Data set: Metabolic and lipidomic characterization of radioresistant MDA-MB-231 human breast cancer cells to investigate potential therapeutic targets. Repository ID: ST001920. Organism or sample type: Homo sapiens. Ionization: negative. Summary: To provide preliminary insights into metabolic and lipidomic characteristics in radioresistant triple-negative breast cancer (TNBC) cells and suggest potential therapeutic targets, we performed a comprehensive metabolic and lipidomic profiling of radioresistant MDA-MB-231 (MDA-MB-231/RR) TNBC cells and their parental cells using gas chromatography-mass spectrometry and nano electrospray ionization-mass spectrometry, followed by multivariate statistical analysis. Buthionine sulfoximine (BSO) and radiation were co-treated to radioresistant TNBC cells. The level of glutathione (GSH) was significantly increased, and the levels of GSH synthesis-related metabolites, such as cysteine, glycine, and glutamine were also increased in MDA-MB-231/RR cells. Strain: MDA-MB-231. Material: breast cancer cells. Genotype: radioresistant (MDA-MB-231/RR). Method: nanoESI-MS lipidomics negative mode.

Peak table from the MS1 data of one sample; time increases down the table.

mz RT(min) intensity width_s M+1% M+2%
616.8 1.46 4.8e3 13 - -
863.6 1.46 4.7e3 4 - -
834.5 1.46 4.2e3 7 - -
746.5 1.46 3.5e3 9 - -
535.9 1.46 7.4e3 6 - -
774.6 1.46 5.0e3 6 - -
599.1 1.46 3.5e3 12 - -
816.5 1.46 3.5e3 2 - -
590.8 1.46 3.4e3 6 - -
657.0 1.46 3.1e3 4 - -
820.4 1.46 3.1e3 5 - -
742.6 1.46 3.1e3 3 - -
807.0 1.46 6.6e3 13 - -
615.7 1.46 6.5e3 3 - -
589.1 1.46 5.3e3 2 - -
632.8 1.46 4.8e3 4 - -
749.6 1.46 4.1e3 9 - -
1014.4 1.46 3.7e3 10 - -
1063.0 1.46 3.6e3 5 - -
1087.5 1.46 3.5e3 4 - -
557.3 1.46 3.3e3 1 - -
883.5 1.46 3.3e3 5 - -
1069.3 1.46 3.1e3 2 - -
889.7 1.46 3.1e3 1 - -
845.4 1.46 3.0e3 3 - -
761.4 1.47 6.0e3 6 - -
590.0 1.47 5.1e3 8 - -
790.4 1.47 4.8e3 2 - -
1067.4 1.47 4.3e3 4 - -
844.4 1.47 3.2e3 4 - -
1037.4 1.47 3.2e3 4 - -
636.4 1.47 3.0e3 5 - -
583.7 1.47 5.5e3 1 - -
596.8 1.47 3.6e3 3 - -
748.5 1.47 6.2e3 2 - -
783.9 1.47 4.2e3 4 - -
648.2 1.47 4.0e3 7 45 -
844.5 1.47 3.0e3 3 - -
580.0 1.47 6.3e3 6 - -
597.2 1.47 5.8e3 11 - -
1012.5 1.47 3.7e3 9 - -
791.3 1.47 3.4e3 8 - -
556.5 1.47 3.0e3 2 - -
612.1 1.47 7.5e3 5 - -
836.6 1.47 5.2e3 5 - -
569.2 1.47 4.5e3 3 - -
810.5 1.47 4.3e3 5 - -
615.0 1.47 4.3e3 12 - -
833.6 1.47 3.9e3 6 - -
1032.3 1.47 3.2e3 2 - -
758.1 1.48 5.1e3 10 - -
819.5 1.48 4.7e3 4 - -
831.7 1.48 4.5e3 14 - -
1040.6 1.48 3.9e3 16 - -
593.4 1.48 3.9e3 4 - -
745.6 1.48 3.5e3 10 - -
1056.9 1.48 3.0e3 4 - -
658.3 1.48 2.9e3 2 - -
748.6 1.48 6.4e3 3 - -
886.7 1.48 5.6e3 2 - -
783.9 1.48 5.1e3 7 - -
577.2 1.48 4.3e3 6 - -
578.6 1.48 4.3e3 2 60 -
888.6 1.48 4.0e3 7 - -
590.6 1.48 4.0e3 1 - -
774.4 1.48 3.9e3 2 - -
629.8 1.48 3.7e3 4 - -
831.0 1.48 3.3e3 8 - -
1088.8 1.48 3.3e3 8 69 -
558.7 1.48 5.8e3 2 - -
538.4 1.48 4.8e3 4 - -
579.0 1.48 4.2e3 7 - -
540.2 1.48 3.7e3 8 - -
888.6 1.48 3.3e3 4 - -
883.7 1.48 3.0e3 1 67 -
1038.3 1.48 3.0e3 7 - -
587.3 1.48 6.9e3 1 - -
567.5 1.48 6.1e3 3 - -
596.4 1.48 5.8e3 1 - -
556.9 1.48 4.8e3 6 - -
1064.4 1.48 3.9e3 7 - -
641.1 1.48 3.2e3 3 - -
837.6 1.48 3.2e3 4 - -
790.3 1.49 5.8e3 7 - -
773.6 1.49 3.3e3 7 - -
1040.9 1.49 3.3e3 4 - -
630.8 1.49 4.7e3 7 - -
1030.3 1.49 3.6e3 10 - -
804.5 1.49 2.9e3 5 - -
606.4 1.49 5.5e3 5 - -
1065.9 1.49 3.9e3 3 - -
1070.0 1.49 3.0e3 1 - -
608.3 1.49 7.2e3 5 - -
614.1 1.49 5.6e3 6 - -
806.1 1.49 4.8e3 2 - -
1110.7 1.49 4.6e3 3 39 -
618.1 1.49 3.9e3 7 60 -
809.5 1.49 3.5e3 3 - -
1055.6 1.49 3.0e3 6 - -
534.6 1.49 6.6e3 3 - -
